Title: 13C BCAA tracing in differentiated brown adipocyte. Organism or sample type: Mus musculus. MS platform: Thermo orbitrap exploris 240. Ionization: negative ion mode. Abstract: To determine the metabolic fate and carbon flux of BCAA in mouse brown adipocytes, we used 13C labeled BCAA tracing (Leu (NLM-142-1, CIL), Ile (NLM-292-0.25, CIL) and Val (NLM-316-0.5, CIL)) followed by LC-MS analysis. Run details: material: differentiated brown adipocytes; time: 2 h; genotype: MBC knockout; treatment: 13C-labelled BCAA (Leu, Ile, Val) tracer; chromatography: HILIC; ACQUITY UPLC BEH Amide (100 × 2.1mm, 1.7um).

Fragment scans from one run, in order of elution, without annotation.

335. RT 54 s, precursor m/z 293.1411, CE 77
[135.0759, 1.00];[175.0683, 0.06]

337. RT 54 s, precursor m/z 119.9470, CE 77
[45.9935, 0.04];[61.9884, 0.75];[79.9574, 1.00];[119.9472, 0.06]

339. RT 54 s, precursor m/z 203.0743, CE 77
[59.0139, 0.15];[84.9001, 0.11];[126.1156, 0.11];[152.9341, 0.14];[158.9774, 1.00]

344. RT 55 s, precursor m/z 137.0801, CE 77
[41.9985, 0.04];[61.9884, 0.14];[65.9986, 0.07];[66.0097, 0.05];[76.9701, 0.08];[79.9574, 0.13];[93.0347, 0.25];[94.9806, 0.20];[109.9421, 0.07];[110.9454, 0.08];[111.9376, 0.87];[137.0802, 1.00]

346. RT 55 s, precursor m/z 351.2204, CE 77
[61.9883, 0.40];[96.9602, 0.14];[135.0760, 1.00];[146.9661, 0.05];[148.9558, 0.31];[192.9458, 0.19];[193.0343, 0.17];[195.0315, 0.34];[255.2332, 0.86]

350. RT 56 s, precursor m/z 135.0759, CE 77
[89.0429, 0.02];[106.0778, 0.05];[109.9421, 0.01];[135.0760, 1.00]

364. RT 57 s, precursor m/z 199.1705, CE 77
[61.9883, 0.01];[199.1704, 1.00]

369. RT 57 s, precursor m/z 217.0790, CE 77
[59.0139, 0.14];[135.0760, 1.00]

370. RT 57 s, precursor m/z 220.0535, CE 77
[61.9884, 1.00];[101.9809, 0.07];[135.0760, 0.18]

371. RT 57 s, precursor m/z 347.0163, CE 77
[61.9884, 0.05];[74.9620, 0.05];[135.0760, 1.00];[144.9618, 0.45];[188.9516, 0.34];[193.0345, 0.56]

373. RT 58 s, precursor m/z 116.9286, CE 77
[59.0139, 0.01];[99.9259, 0.29];[116.9287, 1.00]

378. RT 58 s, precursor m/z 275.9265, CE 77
[61.9884, 1.00];[119.9471, 0.20];[121.9442, 0.18];[146.9589, 0.11];[190.9487, 0.05]

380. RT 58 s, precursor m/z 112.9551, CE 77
[41.0033, 0.39];[68.9958, 1.00];[79.9574, 0.04];[84.9932, 0.10];[95.9523, 0.25];[112.9552, 0.04]

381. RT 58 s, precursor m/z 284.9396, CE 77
[59.0139, 0.77];[61.9883, 1.00];[91.9396, 0.44];[158.9777, 0.87];[193.7696, 0.48];[210.2405, 0.47];[221.2517, 0.51];[251.2284, 0.40]

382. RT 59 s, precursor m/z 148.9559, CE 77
[41.9612, 0.08];[41.9986, 0.14];[61.9884, 1.00];[63.9926, 0.95];[79.9575, 0.47];[108.9971, 0.08];[116.9918, 0.09];[118.9079, 0.52];[121.0298, 0.25];[130.9601, 0.08];[132.9964, 0.15];[143.9012, 0.10]

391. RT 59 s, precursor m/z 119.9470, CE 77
[45.9935, 0.10];[61.9884, 1.00];[79.9574, 0.85];[119.9470, 0.05]

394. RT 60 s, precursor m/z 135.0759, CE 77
[57.0002, 0.01];[57.9642, 0.01];[60.9594, 0.01];[89.0429, 0.02];[106.0776, 0.04];[109.9424, 0.01];[135.0760, 1.00]

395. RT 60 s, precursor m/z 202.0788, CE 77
[59.0139, 0.36];[117.9287, 0.12];[121.0297, 0.08];[135.0761, 0.08];[158.9775, 1.00];[160.9571, 0.10];[175.0517, 0.04]

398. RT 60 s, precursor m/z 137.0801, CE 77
[41.9985, 0.06];[52.9809, 0.03];[61.9884, 0.12];[64.9704, 0.03];[65.9985, 0.06];[66.0099, 0.04];[76.9701, 0.10];[78.9590, 0.05];[79.9575, 0.36];[89.0431, 0.04];[93.0346, 0.11];[94.9805, 0.20];[99.9260, 0.04];[109.9421, 0.05];[110.9457, 0.04];[111.9376, 0.61];[137.0802, 1.00]

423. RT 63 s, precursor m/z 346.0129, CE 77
[61.9884, 0.06];[74.9619, 0.05];[135.0760, 1.00];[144.9619, 0.44];[188.9516, 0.30];[193.0345, 0.53]

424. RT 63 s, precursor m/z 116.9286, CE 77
[99.9259, 0.33];[116.9287, 1.00]

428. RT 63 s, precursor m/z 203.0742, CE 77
[59.0140, 0.29];[80.9702, 0.30];[117.9287, 0.29];[158.9776, 1.00];[158.9861, 0.32]

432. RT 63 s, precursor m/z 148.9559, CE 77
[41.9986, 0.10];[56.0601, 0.09];[61.9884, 0.90];[63.9926, 1.00];[74.9909, 0.12];[79.9576, 0.33];[118.9081, 0.50];[121.0297, 0.38];[121.0492, 0.09];[132.9965, 0.11]

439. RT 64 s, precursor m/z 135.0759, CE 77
[76.0421, 0.01];[81.9735, 0.01];[83.1065, 0.01];[89.0431, 0.01];[106.0777, 0.05];[109.9420, 0.01];[135.0761, 1.00]

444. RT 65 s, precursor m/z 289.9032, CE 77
[61.9884, 1.00];[119.9474, 0.05];[135.9209, 0.08];[144.9619, 0.13];[146.9660, 0.07];[188.9515, 0.05]

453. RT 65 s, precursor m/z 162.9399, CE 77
[61.9884, 1.00];[118.9927, 0.23]

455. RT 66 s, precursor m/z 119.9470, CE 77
[45.9935, 0.07];[61.9884, 1.00];[79.9574, 0.73];[119.9472, 0.06]

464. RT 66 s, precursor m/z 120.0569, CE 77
[45.9935, 0.07];[61.9884, 1.00];[79.9574, 0.71];[91.0586, 0.06];[120.0570, 0.48]

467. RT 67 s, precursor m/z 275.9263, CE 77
[59.0139, 0.09];[61.9884, 1.00];[119.9471, 0.21];[121.9441, 0.20];[146.9590, 0.11];[190.9486, 0.07]

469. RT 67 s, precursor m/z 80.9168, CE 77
[80.9169, 1.00];[80.9652, 0.01]

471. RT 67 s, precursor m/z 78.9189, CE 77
[78.9189, 1.00]

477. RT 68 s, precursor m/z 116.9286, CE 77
[99.9259, 0.32];[116.9287, 1.00]

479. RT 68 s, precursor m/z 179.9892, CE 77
[45.9935, 0.03];[47.0585, 0.01];[61.9884, 0.10];[68.9959, 0.21];[77.9790, 0.02];[78.9189, 0.12];[94.9252, 0.02];[119.9472, 0.02];[130.9931, 0.02];[148.0407, 0.11];[179.9892, 1.00]

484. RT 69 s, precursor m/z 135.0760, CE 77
[44.9559, 0.01];[46.9727, 0.01];[89.0430, 0.03];[106.0776, 0.03];[109.9422, 0.02];[135.0760, 1.00]

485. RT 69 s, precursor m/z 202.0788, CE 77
[45.9288, 0.07];[49.9514, 0.08];[52.0433, 0.09];[59.0139, 0.48];[73.8842, 0.10];[80.9167, 0.08];[92.9283, 0.15];[100.9261, 0.10];[117.9291, 0.23];[118.9272, 0.10];[124.9802, 0.09];[135.8436, 0.08];[137.9410, 0.09];[158.9775, 1.00];[160.9564, 0.12];[164.0992, 0.08]

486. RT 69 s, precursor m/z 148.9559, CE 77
[61.9884, 1.00];[63.9927, 0.84];[79.9574, 0.44];[96.0197, 0.09];[100.9705, 0.10];[118.9081, 0.39];[121.0298, 0.73]

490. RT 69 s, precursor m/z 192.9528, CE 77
[148.9560, 1.00]

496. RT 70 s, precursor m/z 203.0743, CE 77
[54.9870, 0.77];[100.9956, 0.70];[120.0411, 0.76];[132.0403, 0.70];[158.9774, 1.00]

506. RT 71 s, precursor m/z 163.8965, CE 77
[45.9935, 0.04];[61.9884, 0.75];[78.9189, 1.00];[134.0235, 0.05];[163.8966, 0.15]

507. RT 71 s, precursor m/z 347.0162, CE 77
[59.0139, 0.04];[61.9884, 0.09];[74.9620, 0.06];[78.9191, 0.08];[80.9169, 0.13];[135.0760, 1.00];[144.9619, 0.47];[188.9516, 0.35];[192.9584, 0.10];[193.0346, 0.53]

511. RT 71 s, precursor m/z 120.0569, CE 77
[47.9512, 0.01];[61.9884, 0.10];[75.0639, 0.01];[79.9574, 0.14];[89.9653, 0.01];[91.0586, 0.13];[120.0570, 1.00]

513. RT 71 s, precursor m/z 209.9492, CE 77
[61.9884, 1.00];[209.9492, 0.27]

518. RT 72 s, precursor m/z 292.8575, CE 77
[59.0139, 0.25];[61.9883, 0.05];[71.0139, 0.05];[78.9189, 0.67];[80.9169, 1.00];[135.0760, 0.08];[136.8777, 0.17];[138.8755, 0.58];[144.9619, 0.11];[146.9590, 0.05];[188.9517, 0.07];[190.9489, 0.05];[193.1601, 0.07];[220.1470, 0.29];[221.1548, 0.52];[236.1056, 0.42]

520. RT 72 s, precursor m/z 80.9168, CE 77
[80.9169, 1.00]

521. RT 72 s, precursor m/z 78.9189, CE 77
[78.9189, 1.00]

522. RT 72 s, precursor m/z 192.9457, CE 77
[148.9560, 1.00];[192.9460, 0.04]

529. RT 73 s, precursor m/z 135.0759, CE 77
[40.0597, 0.01];[89.0430, 0.02];[106.0776, 0.04];[109.9426, 0.01];[135.0760, 1.00]

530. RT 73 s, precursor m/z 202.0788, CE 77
[59.0139, 0.66];[60.9123, 0.10];[61.9884, 0.21];[78.9190, 0.69];[80.9170, 0.38];[92.9281, 0.12];[101.0320, 0.09];[117.9292, 0.13];[123.9962, 0.11];[158.9773, 1.00]

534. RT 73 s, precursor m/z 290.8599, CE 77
[61.9884, 0.26];[78.9189, 1.00];[136.8776, 0.47];[144.9618, 0.10];[188.9515, 0.07]

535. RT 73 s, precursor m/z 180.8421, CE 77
[78.9189, 1.00];[80.9169, 0.10];[99.9258, 0.25];[180.8425, 0.65]

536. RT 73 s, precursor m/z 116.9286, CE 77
[99.9259, 0.32];[116.9287, 1.00]

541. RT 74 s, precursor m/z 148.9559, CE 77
[45.9522, 0.14];[61.9884, 0.76];[63.9926, 0.70];[79.9574, 0.23];[108.9572, 0.13];[118.9081, 0.41];[121.0296, 1.00]

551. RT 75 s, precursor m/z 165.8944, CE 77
[61.9884, 0.74];[80.9169, 1.00];[165.8945, 0.16]

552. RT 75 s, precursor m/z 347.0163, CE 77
[61.9884, 0.12];[78.9191, 0.04];[135.0760, 1.00];[146.9589, 0.45];[190.9487, 0.30];[193.0346, 0.26];[195.0315, 0.26]

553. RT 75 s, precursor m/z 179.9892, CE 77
[45.9935, 0.03];[61.9884, 0.26];[68.9958, 0.27];[78.9189, 0.50];[80.9169, 0.02];[99.9258, 0.05];[100.9260, 0.02];[120.0571, 0.04];[148.0405, 0.02];[179.9890, 1.00]

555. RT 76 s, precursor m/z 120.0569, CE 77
[50.8942, 0.01];[52.8964, 0.01];[60.9886, 0.01];[61.9884, 0.06];[79.9574, 0.05];[91.0586, 0.12];[99.9267, 0.01];[107.1123, 0.01];[120.0570, 1.00]

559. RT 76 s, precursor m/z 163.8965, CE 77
[45.9935, 0.04];[61.9884, 0.76];[78.9189, 1.00];[134.0236, 0.11];[163.8966, 0.15]

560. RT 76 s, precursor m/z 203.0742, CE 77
[59.0139, 0.51];[158.9776, 1.00];[180.0323, 0.55];[203.0706, 0.47]

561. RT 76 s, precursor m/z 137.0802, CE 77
[41.9986, 0.03];[46.9882, 0.03];[61.9883, 0.08];[65.9987, 0.03];[66.0098, 0.09];[76.9701, 0.11];[77.9654, 0.04];[78.9189, 0.64];[78.9591, 0.05];[79.9574, 0.04];[93.0349, 0.08];[94.9806, 0.24];[109.9425, 0.04];[111.9375, 0.44];[137.0802, 1.00]

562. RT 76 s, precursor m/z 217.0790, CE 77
[59.0139, 0.26];[61.9884, 0.04];[78.9189, 0.17];[135.0760, 1.00];[174.9927, 0.05]

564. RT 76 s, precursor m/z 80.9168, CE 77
[80.9169, 1.00]

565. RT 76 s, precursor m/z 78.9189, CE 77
[78.9189, 1.00]

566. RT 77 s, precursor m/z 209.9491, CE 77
[61.9884, 1.00];[209.9492, 0.24]

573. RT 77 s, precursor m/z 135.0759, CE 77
[89.0430, 0.02];[106.0776, 0.04];[135.0760, 1.00]

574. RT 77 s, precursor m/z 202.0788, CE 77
[59.0139, 0.26];[61.9885, 0.05];[66.0097, 0.04];[100.9260, 0.05];[117.9290, 0.05];[121.0300, 0.10];[137.9409, 0.04];[158.9775, 1.00];[160.9569, 0.05]

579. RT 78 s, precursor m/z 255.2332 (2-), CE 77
[57.9758, 0.02];[61.9884, 0.05];[76.9701, 0.01];[78.9190, 0.02];[79.9573, 0.01];[80.9168, 0.03];[80.9651, 0.01];[104.9100, 0.01];[133.6070, 0.01];[154.9475, 0.07];[155.9480, 0.01];[172.9582, 0.04];[176.8175, 0.01];[220.8336, 0.01];[235.0676, 0.01];[255.2330, 1.00]

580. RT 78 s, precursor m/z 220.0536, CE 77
[61.9884, 1.00];[101.9809, 0.07];[135.0760, 0.18]

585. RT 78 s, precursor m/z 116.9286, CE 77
[99.9259, 0.34];[116.9287, 1.00]

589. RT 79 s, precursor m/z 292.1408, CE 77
[59.0139, 0.06];[61.9884, 0.12];[78.9189, 0.05];[80.9169, 0.07];[135.0760, 1.00];[174.9932, 0.04];[175.0683, 0.06];[220.1470, 0.32];[221.1548, 0.58];[232.9247, 0.06];[236.1056, 0.45]

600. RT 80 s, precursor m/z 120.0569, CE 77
[53.9600, 0.01];[61.9884, 0.09];[75.0637, 0.01];[79.9574, 0.06];[91.0587, 0.13];[120.0570, 1.00]

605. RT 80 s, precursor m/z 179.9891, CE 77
[41.9985, 0.02];[45.9935, 0.02];[61.9883, 0.06];[68.9958, 0.24];[79.9574, 0.02];[94.9254, 0.01];[95.1044, 0.01];[120.0570, 0.05];[121.0301, 0.02];[121.9445, 0.01];[152.0358, 0.01];[179.9891, 1.00]

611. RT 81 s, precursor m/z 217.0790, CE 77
[59.0139, 0.20];[61.9884, 0.05];[135.0760, 1.00];[174.9924, 0.05]

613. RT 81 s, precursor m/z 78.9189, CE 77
[42.9416, 0.01];[45.7383, 0.01];[61.4399, 0.01];[78.9189, 1.00]

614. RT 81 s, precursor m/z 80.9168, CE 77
[48.0584, 0.01];[80.9169, 1.00]
